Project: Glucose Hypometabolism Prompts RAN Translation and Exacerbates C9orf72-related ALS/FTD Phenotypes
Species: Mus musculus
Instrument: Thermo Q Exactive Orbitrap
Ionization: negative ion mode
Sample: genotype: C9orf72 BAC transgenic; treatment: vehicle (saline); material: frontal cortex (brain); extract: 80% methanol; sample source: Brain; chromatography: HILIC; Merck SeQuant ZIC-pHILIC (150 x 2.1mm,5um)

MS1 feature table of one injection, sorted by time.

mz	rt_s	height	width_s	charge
273.010	901	5.7e4	17	-
119.030	901	3.7e4	13	-
340.923	901	3.2e4	177	-
132.982	901	2.6e4	61	-
273.022	901	2.4e4	13	-
304.060	901	2.4e4	23	-
96.987	901	2.1e4	167	-
430.873	901	1.9e4	31	-
250.986	901	1.9e4	18	-
125.900	903	4.2e4	18	-
119.039	903	3.6e4	57	-
310.978	903	3.6e4	17	-
217.016	903	3.1e4	21	-
295.003	903	2.8e4	14	-
332.960	903	2.2e4	13	-
141.055	903	2.0e4	142	-
190.998	903	2.0e4	25	-
159.102	904	2.2e4	205	-
371.974	905	3.2e5	35	-
450.948	905	2.0e5	35	1
119.070	905	1.9e4	19	-
258.920	906	3.6e4	143	-
408.890	906	2.4e4	25	-
89.046	906	2.3e4	35	-
191.384	906	2.1e4	44	-
270.101	908	1.9e5	304	-
295.996	908	5.1e4	27	-
296.997	908	2.4e4	31	-
135.020	908	2.1e4	152	-
444.069	909	4.7e4	12	-
187.025	909	3.3e4	17	-
376.099	909	2.7e4	13	-
466.050	909	2.1e4	9	-
163.004	909	2.0e4	57	-
112.999	910	2.0e5	8	-
191.091	910	8.6e4	32	1
449.951	910	5.1e4	36	-
157.014	910	5.0e4	14	-
150.056	910	3.2e4	267	-
293.997	912	2.4e5	41	-
223.025	912	4.1e4	14	-
296.990	912	2.9e4	24	-
190.990	912	2.5e4	18	-
191.046	912	2.1e4	28	-
158.126	912	2.1e4	133	-
528.925	912	2.1e4	49	-
185.056	912	2.0e4	115	-
135.031	913	5.1e4	42	-
116.035	914	3.0e5	148	1
112.985	914	2.9e5	15	-
191.012	914	2.0e5	10	-
209.009	914	4.4e4	23	-
191.037	914	2.7e4	37	-
128.030	914	2.6e4	56	-
88.012	914	2.0e4	12	-
180.030	914	1.9e4	170	-
484.048	915	1.5e5	13	1
522.033	915	2.2e4	12	-
560.043	915	1.9e4	9	-
94.030	917	6.3e4	321	-
87.020	917	3.8e4	266	-
129.032	917	2.0e4	103	-
130.051	918	1.6e5	144	1
269.518	918	1.4e5	17	2
260.513	918	7.2e4	17	-
174.992	918	5.6e4	272	-
318.511	918	5.5e4	18	-
125.900	918	4.7e4	18	-
317.512	918	2.8e4	11	-
636.178	918	2.3e4	11	-
131.035	919	1.7e5	148	-
308.507	919	1.3e5	17	2
638.030	919	4.5e4	15	-
179.045	919	2.9e4	261	-
119.031	919	2.7e4	11	-
169.098	920	4.7e4	271	-
347.495	920	2.7e4	10	-
152.046	920	2.1e4	152	-
362.084	920	2.1e4	14	-
135.031	922	4.1e4	18	-
338.490	922	2.1e4	10	-
126.031	924	1.4e5	151	-
271.081	924	4.3e4	18	-
347.216	924	2.0e4	12	-
131.082	926	1.4e5	20	-
293.063	926	3.4e4	22	-
174.101	926	3.4e4	18	-
119.030	926	3.3e4	27	-
369.198	926	2.1e4	13	-
320.978	927	2.7e5	13	1
255.107	927	1.5e5	22	1
337.110	927	3.9e4	21	-
295.996	927	2.9e4	23	-
157.062	927	2.1e4	153	-
181.062	927	1.9e4	204	-
159.985	928	1.2e5	14	-
342.960	928	3.4e4	14	-
145.087	928	2.0e4	134	-
128.040	929	2.6e4	59	-
386.033	931	5.3e4	15	-
125.900	931	4.2e4	5	-
161.009	932	2.0e5	13	-
112.985	933	2.9e5	136	-
338.988	933	5.7e4	21	-
83.025	935	3.5e4	264	-
348.912	935	3.2e4	33	-
165.030	935	2.5e4	71	-
335.902	935	2.0e4	47	-
125.900	936	3.1e4	8	-
253.924	937	2.0e4	36	-
270.935	937	2.0e4	38	-
252.924	938	1.6e5	42	-
330.901	938	6.9e4	31	1
312.891	938	5.4e4	39	-
337.898	938	1.9e4	43	-
234.913	940	7.2e4	43	-
254.991	940	3.1e4	12	-
154.965	941	2.2e5	21	-
406.902	941	2.1e5	58	1
308.072	941	2.6e4	60	-
432.125	942	6.4e4	17	-
521.982	942	4.2e4	30	-
135.031	942	3.4e4	121	-
562.856	942	2.8e4	25	-
116.983	944	8.3e4	39	-
125.900	944	4.8e4	12	-
120.038	945	2.6e5	319	-
98.967	945	6.8e4	100	-
166.054	945	5.0e4	254	-
223.025	945	3.8e4	16	-
119.030	945	3.6e4	28	-
240.870	945	3.2e4	17	-
492.865	945	2.4e4	13	-
414.875	945	2.2e4	31	-
111.020	946	2.8e5	153	-
119.039	946	3.5e4	57	-
237.871	946	2.7e4	12	-
119.001	946	2.2e4	70	-
485.879	946	1.9e4	34	-
404.131	948	1.7e5	14	1
209.030	948	3.0e4	72	-
238.870	948	2.7e4	13	-
414.887	948	2.6e4	13	-
318.848	948	2.5e4	12	-
234.872	948	2.2e4	11	-
139.007	949	3.8e4	124	-
138.987	949	2.0e4	126	-
132.868	949	2.0e4	100	-
388.891	952	3.3e4	136	-
376.099	952	2.1e4	13	-
474.842	952	2.0e4	27	-
390.115	953	7.1e4	15	-
484.879	953	6.9e4	34	-
202.943	953	4.8e4	25	-
229.954	953	3.9e4	36	-
190.951	953	3.6e4	13	-
125.900	953	3.3e4	13	-
262.953	953	3.2e4	65	-
370.868	953	2.3e4	37	-
466.869	953	2.0e4	57	-
579.027	954	7.6e4	16	1
155.035	954	2.9e4	262	-
189.004	956	3.1e4	16	-
289.010	956	2.2e4	13	-
141.011	956	2.1e4	123	-
163.025	956	2.0e4	138	-
143.046	956	1.9e4	158	-
89.047	957	2.5e4	46	-
294.029	958	4.4e4	13	-
125.900	960	2.8e4	19	-
85.029	962	2.8e5	13	1
119.069	966	2.2e4	59	-
248.023	969	6.7e4	36	-
282.957	970	4.5e4	108	-
204.033	970	3.4e4	36	-
208.934	973	2.1e5	115	-
125.900	973	3.1e4	15	-
137.035	974	9.1e4	239	-
170.997	974	8.7e4	127	-
171.066	974	5.9e4	305	-
197.009	974	3.1e4	54	-
128.030	974	2.3e4	9	-
187.061	974	2.1e4	114	-
260.975	976	5.4e4	182	-
141.011	976	2.6e4	30	-
292.891	978	3.1e4	113	-
158.993	980	6.0e4	14	-
181.014	980	2.5e4	58	-
128.040	980	2.3e4	56	-
89.002	980	2.3e4	67	-
179.035	982	4.1e4	62	-
143.021	982	3.8e4	95	-
125.900	982	2.4e4	5	-
135.045	987	6.7e4	325	-
345.015	987	2.8e4	99	-
142.020	989	1.8e5	117	-
119.029	989	2.2e4	9	-
174.954	991	1.1e5	111	-
223.025	991	3.6e4	12	-
109.029	991	3.1e4	267	-
